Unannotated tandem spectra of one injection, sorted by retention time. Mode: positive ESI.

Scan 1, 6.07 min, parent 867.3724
827.2454 (5), 571.9036 (5), 455.1658 (20), 454.1699 (39), 453.1673 (100), 446.9108 (5), 442.7308 (5), 438.1957 (6), 437.1991 (17), 227.9854 (5)

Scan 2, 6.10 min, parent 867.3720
521.2151 (2), 456.1748 (5), 455.1706 (17), 454.1718 (41), 453.1671 (100), 453.1204 (2), 453.0319 (3), 438.1995 (3), 437.1943 (7), 191.0254 (2)

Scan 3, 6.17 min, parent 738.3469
644.0178 (10), 613.3937 (7), 553.1441 (7), 439.2002 (12), 437.1924 (100), 423.9530 (7), 325.1407 (7), 288.9447 (7), 175.1355 (7), 115.0384 (7)

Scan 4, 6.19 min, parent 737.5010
737.5026 (24), 703.0505 (8), 644.0908 (8), 644.0095 (14), 438.1952 (24), 437.1922 (100), 300.3374 (8), 254.9221 (9), 155.0319 (9), 117.0427 (8)

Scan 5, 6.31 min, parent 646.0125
644.0099 (100), 532.9662 (12), 501.2550 (12), 474.3401 (12), 465.3348 (12), 352.9716 (13), 293.2180 (13), 176.9713 (12), 175.1313 (26), 145.0830 (23)

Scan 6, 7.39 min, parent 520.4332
506.3693 (9), 258.1092 (12), 242.2849 (15), 197.0423 (9), 184.0719 (100), 153.1261 (12), 129.0525 (10), 124.9952 (11), 104.1072 (15), 86.0986 (9)

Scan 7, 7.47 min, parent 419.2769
419.2746 (100), 402.3427 (11), 393.9813 (11), 342.2576 (10), 335.1712 (13), 321.1389 (13), 184.0729 (13), 146.9857 (11), 125.0575 (16), 125.0042 (13)

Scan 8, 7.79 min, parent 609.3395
609.3368 (100), 493.4138 (8), 468.3708 (9), 467.3712 (43), 455.3046 (9), 404.1033 (10), 395.3440 (9), 318.2034 (9), 220.0332 (9), 155.1084 (8)

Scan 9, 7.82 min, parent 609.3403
609.3391 (100), 567.0508 (9), 566.6628 (9), 491.1508 (9), 365.1114 (9), 336.9312 (9), 207.0956 (9), 181.1422 (8), 177.1354 (9), 141.1026 (9)

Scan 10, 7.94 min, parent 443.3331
443.3318 (100), 364.2911 (13), 342.3271 (9), 341.1989 (9), 286.1906 (10), 231.0993 (12), 173.1288 (10), 142.9442 (14), 128.0719 (10), 98.9221 (10)

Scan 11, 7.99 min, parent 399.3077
399.3079 (100), 343.0559 (13), 184.0722 (28), 147.1158 (10), 124.9969 (15), 104.1031 (12), 95.0830 (10), 86.0967 (10), 82.9443 (12), 81.0686 (10)

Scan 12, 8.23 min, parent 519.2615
519.2600 (100), 517.3518 (7), 475.3937 (8), 462.2620 (7), 380.4672 (8), 365.2980 (8), 363.1595 (8), 319.1581 (8), 307.1150 (13), 276.8294 (7)

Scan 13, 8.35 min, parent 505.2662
503.2894 (15), 502.8235 (10), 162.0647 (11), 144.0674 (12), 138.0502 (27), 136.0518 (100), 124.1114 (24), 98.9796 (11), 97.0999 (12), 80.0534 (10)

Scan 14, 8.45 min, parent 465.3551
465.3514 (55), 395.0830 (10), 369.3530 (10), 368.3503 (100), 363.3778 (10), 328.3194 (14), 312.2915 (10), 311.2939 (76), 260.1927 (10), 102.0955 (22)

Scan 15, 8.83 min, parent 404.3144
319.2676 (45), 266.1777 (41), 264.2681 (44), 205.1946 (52), 184.0764 (99), 153.0208 (48), 143.0003 (100), 121.0673 (59), 120.0888 (47), 109.0983 (56)

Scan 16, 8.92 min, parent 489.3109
489.3108 (100), 487.3958 (10), 473.2675 (10), 417.2716 (9), 371.1605 (10), 369.3589 (13), 327.2881 (10), 233.0711 (14), 149.0583 (9), 111.0798 (10)

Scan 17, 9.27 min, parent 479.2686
479.2699 (100), 391.1494 (9), 367.8934 (13), 322.9975 (13), 311.2875 (8), 291.1151 (8), 261.1490 (9), 242.8371 (9), 184.8883 (9), 95.0830 (11)

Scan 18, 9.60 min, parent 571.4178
571.4197 (100), 569.3101 (16), 569.2021 (12), 543.2701 (11), 460.2849 (12), 403.2002 (18), 361.1341 (11), 314.1877 (12), 188.1134 (12), 177.1170 (10)

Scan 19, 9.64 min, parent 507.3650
507.3645 (100), 504.2910 (16), 497.5551 (13), 466.3779 (14), 331.9763 (16), 314.2711 (14), 251.1266 (14), 195.0975 (21), 140.0656 (15), 131.1043 (15)

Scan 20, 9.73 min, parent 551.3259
551.3238 (100), 547.3348 (8), 533.5499 (8), 530.3497 (7), 442.3422 (7), 411.3844 (7), 223.1461 (7), 187.1576 (9), 175.0936 (8), 133.0806 (7)

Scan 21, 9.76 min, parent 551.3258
551.3257 (100), 495.2476 (5), 375.3428 (5), 292.1912 (6), 291.2236 (5), 274.1468 (6), 157.0852 (7), 151.1431 (5), 89.0564 (6), 87.0443 (6)

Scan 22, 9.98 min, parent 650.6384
648.6163 (19), 487.3282 (14), 317.2286 (16), 282.2809 (15), 279.9933 (13), 265.2690 (17), 264.2670 (100), 264.0674 (13), 196.8637 (14), 87.0419 (15)

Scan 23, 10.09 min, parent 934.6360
749.4243 (53), 694.3594 (43), 693.3642 (57), 638.3083 (44), 637.2957 (60), 581.2361 (49), 527.2969 (100), 415.1753 (42), 260.1750 (45), 259.1671 (33)

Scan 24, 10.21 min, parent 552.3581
552.3531 (70), 550.6291 (100), 549.4059 (17), 372.2296 (17), 296.2607 (23), 283.2667 (29), 274.1650 (23), 262.2487 (17), 165.0721 (16), 124.1145 (32)

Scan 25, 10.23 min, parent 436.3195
436.3200 (100), 434.3344 (8), 210.9927 (8), 196.9920 (10), 179.0001 (10), 165.0797 (8), 162.9946 (9), 147.0579 (8), 133.0965 (8), 95.0849 (9)

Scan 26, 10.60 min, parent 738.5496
738.5484 (100), 736.4507 (11), 735.4495 (11), 710.5463 (5), 599.4971 (10), 577.5197 (5), 567.3785 (5), 388.2344 (5), 185.1022 (5), 184.0718 (18)

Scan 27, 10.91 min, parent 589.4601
587.5504 (100), 587.4951 (28), 565.8976 (15), 541.9866 (13), 444.3394 (14), 311.2916 (13), 253.1454 (14), 251.0466 (13), 115.0750 (15), 107.9658 (15)

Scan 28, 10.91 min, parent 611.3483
609.3391 (17), 556.3869 (12), 554.3919 (36), 553.3879 (53), 314.1804 (11), 313.1810 (100), 279.9840 (13), 227.1672 (13), 119.1038 (11), 80.9489 (12)

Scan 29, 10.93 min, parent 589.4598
587.5479 (100), 436.9741 (16), 371.1610 (15), 333.2238 (13), 184.8912 (14), 175.1359 (13), 140.9635 (17), 130.1707 (13), 117.0860 (23), 63.0169 (15)

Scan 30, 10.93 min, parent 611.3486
611.3462 (13), 609.3330 (38), 554.3923 (12), 553.3905 (49), 516.3712 (12), 314.1840 (32), 313.1811 (100), 313.0018 (12), 310.3101 (13), 263.2002 (19)

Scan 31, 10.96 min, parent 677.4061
677.4100 (100), 652.5245 (17), 577.5325 (21), 567.3261 (19), 550.3063 (21), 493.2450 (16), 340.1502 (15), 314.1880 (16), 275.1617 (15), 115.0753 (15)

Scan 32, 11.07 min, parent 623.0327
623.0337 (99), 620.3701 (25), 558.0159 (44), 540.0069 (100), 477.9881 (49), 475.9915 (28), 455.9982 (24), 393.9686 (44), 331.9561 (27), 264.2685 (21)

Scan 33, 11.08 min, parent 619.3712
619.3643 (47), 558.0129 (50), 540.0076 (100), 477.9943 (75), 475.9922 (49), 457.9830 (24), 455.9891 (29), 351.9688 (25), 269.9408 (26), 264.2728 (27)

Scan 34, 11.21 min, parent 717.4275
717.4272 (26), 661.3524 (27), 632.5159 (17), 498.8777 (17), 498.2896 (17), 497.3604 (20), 497.2774 (100), 193.1553 (22), 172.0401 (17), 137.0914 (17)

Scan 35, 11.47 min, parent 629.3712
629.3698 (100), 626.3168 (8), 529.4531 (8), 492.3589 (8), 415.2399 (8), 317.2120 (15), 313.2654 (8), 169.0599 (9), 135.1225 (8), 121.0991 (9)

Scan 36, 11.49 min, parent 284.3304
284.3308 (80), 212.8793 (61), 202.0957 (44), 188.0697 (43), 186.0560 (74), 174.0501 (100), 158.1160 (46), 147.0653 (41), 146.0583 (50), 115.9658 (42)

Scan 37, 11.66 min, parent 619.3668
619.3646 (47), 558.0243 (19), 540.0043 (100), 514.2463 (15), 477.9849 (33), 455.9911 (21), 415.9767 (14), 334.9572 (17), 269.9048 (16), 193.0893 (17)

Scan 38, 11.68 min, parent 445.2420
445.2424 (100), 443.3280 (27), 443.2903 (20), 400.2363 (21), 398.3456 (11), 389.2648 (12), 370.3799 (12), 184.8911 (15), 183.1195 (14), 150.1258 (12)

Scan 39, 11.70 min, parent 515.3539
515.3608 (100), 489.8255 (14), 318.7812 (14), 272.9696 (13), 259.1450 (13), 257.2700 (14), 245.1098 (14), 233.0709 (13), 160.9757 (14), 142.9005 (18)

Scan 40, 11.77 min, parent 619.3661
619.3656 (100), 573.3677 (25), 540.0045 (96), 509.2852 (20), 477.9829 (38), 475.9959 (37), 416.0584 (20), 331.9542 (30), 309.9422 (27), 133.8522 (19)

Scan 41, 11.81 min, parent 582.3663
530.3748 (47), 530.3267 (14), 474.3163 (100), 418.2495 (56), 393.1852 (14), 362.1862 (20), 324.2066 (19), 133.0853 (14), 117.0947 (14), 95.0890 (14)

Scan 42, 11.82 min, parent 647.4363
647.4363 (46), 644.3898 (12), 609.4304 (45), 608.4189 (100), 577.4930 (22), 576.4954 (21), 535.3270 (15), 260.1159 (10), 132.9890 (10), 127.1112 (10)

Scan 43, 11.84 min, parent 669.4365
669.4349 (100), 648.6330 (15), 626.9234 (16), 586.4323 (23), 393.3817 (14), 341.2114 (19), 335.2549 (14), 264.2697 (15), 234.1466 (17), 87.0437 (30)

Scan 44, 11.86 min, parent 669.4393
669.4432 (100), 530.3807 (17), 474.3127 (22), 382.1591 (13), 302.3044 (13), 264.2679 (20), 217.1176 (13), 113.0748 (14), 84.0961 (15), 81.0704 (16)

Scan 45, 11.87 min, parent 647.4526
644.6059 (17), 609.4225 (57), 608.5111 (14), 608.4198 (100), 592.3984 (37), 578.5157 (13), 577.5016 (14), 576.4910 (25), 535.3328 (35), 284.2738 (15)

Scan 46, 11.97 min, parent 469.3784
469.3775 (100), 425.2032 (61), 399.2031 (54), 288.1787 (52), 280.8625 (71), 267.1682 (49), 229.0585 (49), 213.1062 (55), 149.1337 (56), 105.0037 (55)

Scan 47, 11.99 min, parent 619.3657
619.3693 (98), 617.4208 (31), 558.0146 (50), 540.0073 (100), 539.7343 (31), 477.9929 (71), 455.9888 (32), 393.9789 (37), 341.1882 (45), 289.9393 (56)

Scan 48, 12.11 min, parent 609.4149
609.4160 (100), 555.3431 (16), 349.2354 (19), 346.9989 (15), 330.2755 (15), 325.9259 (15), 275.2796 (16), 271.0905 (20), 207.1353 (16), 200.9510 (20)

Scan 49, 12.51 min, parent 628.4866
562.5050 (18), 561.4996 (34), 560.6029 (8), 560.5003 (100), 559.3892 (8), 528.4603 (8), 478.3361 (8), 118.9907 (9), 117.0923 (8), 90.9725 (9)

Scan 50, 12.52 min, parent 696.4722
694.6272 (18), 693.5430 (17), 562.5062 (18), 561.5103 (13), 560.5001 (100), 539.3506 (15), 264.1707 (14), 226.9480 (14), 200.1152 (16), 184.0755 (14)

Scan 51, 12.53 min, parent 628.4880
562.5071 (10), 562.4491 (6), 561.6008 (4), 561.5017 (35), 560.5807 (5), 560.5013 (100), 523.6181 (4), 440.2703 (5), 162.9996 (5), 90.9724 (5)

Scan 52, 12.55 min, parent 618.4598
616.5895 (21), 576.3572 (15), 561.4994 (34), 560.5012 (100), 558.9571 (15), 558.0153 (15), 540.0016 (42), 495.9999 (14), 393.9691 (19), 330.0161 (14)

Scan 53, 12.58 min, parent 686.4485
686.4450 (16), 684.4404 (13), 562.4987 (23), 561.5029 (42), 560.4995 (100), 351.2900 (14), 218.9172 (13), 218.1326 (15), 166.0853 (15), 90.9935 (13)

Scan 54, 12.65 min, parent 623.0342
623.0329 (62), 621.4123 (35), 620.3714 (49), 558.0184 (41), 540.0070 (100), 477.9964 (46), 455.9780 (27), 212.9175 (29), 208.9571 (19), 96.0921 (20)

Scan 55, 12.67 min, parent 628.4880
625.4766 (10), 586.3126 (10), 561.5040 (38), 560.5031 (100), 495.3278 (11), 291.8959 (9), 266.1911 (11), 208.9393 (10), 203.1272 (9), 97.0666 (9)

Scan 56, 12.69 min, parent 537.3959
537.3951 (54), 520.5107 (5), 311.2986 (7), 283.2789 (9), 282.2803 (14), 281.2921 (6), 266.2753 (6), 265.2720 (27), 264.2685 (100), 252.2707 (12)

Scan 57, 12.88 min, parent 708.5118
665.4550 (14), 664.4551 (45), 663.4559 (100), 609.3982 (21), 608.3934 (60), 607.3920 (84), 552.3328 (14), 551.3279 (73), 496.2702 (22), 495.2639 (27)

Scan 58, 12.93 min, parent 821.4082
818.6476 (9), 687.5276 (10), 687.4429 (10), 687.2950 (9), 686.4366 (61), 685.4333 (100), 365.1753 (8), 186.1225 (8), 161.0788 (9), 130.0954 (9)

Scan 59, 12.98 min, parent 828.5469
686.4456 (13), 685.4399 (20), 611.6035 (9), 167.1006 (9), 166.0968 (100), 165.9339 (9), 165.1411 (10), 165.1116 (39), 124.0854 (29), 90.9744 (10)

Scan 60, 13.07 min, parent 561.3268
561.3266 (100), 559.5146 (35), 559.3848 (24), 530.3225 (14), 515.3189 (20), 493.2725 (15), 427.3002 (15), 312.8433 (15), 159.1199 (14), 134.0156 (15)

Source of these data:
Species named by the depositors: Homo sapiens
Mass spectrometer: maXis
Preparation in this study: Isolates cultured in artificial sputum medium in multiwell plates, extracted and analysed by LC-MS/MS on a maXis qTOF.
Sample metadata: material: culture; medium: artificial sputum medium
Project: CF Strains ASM Media
Keywords: Cystic Fibrosis, isolates, pathogen
Accession: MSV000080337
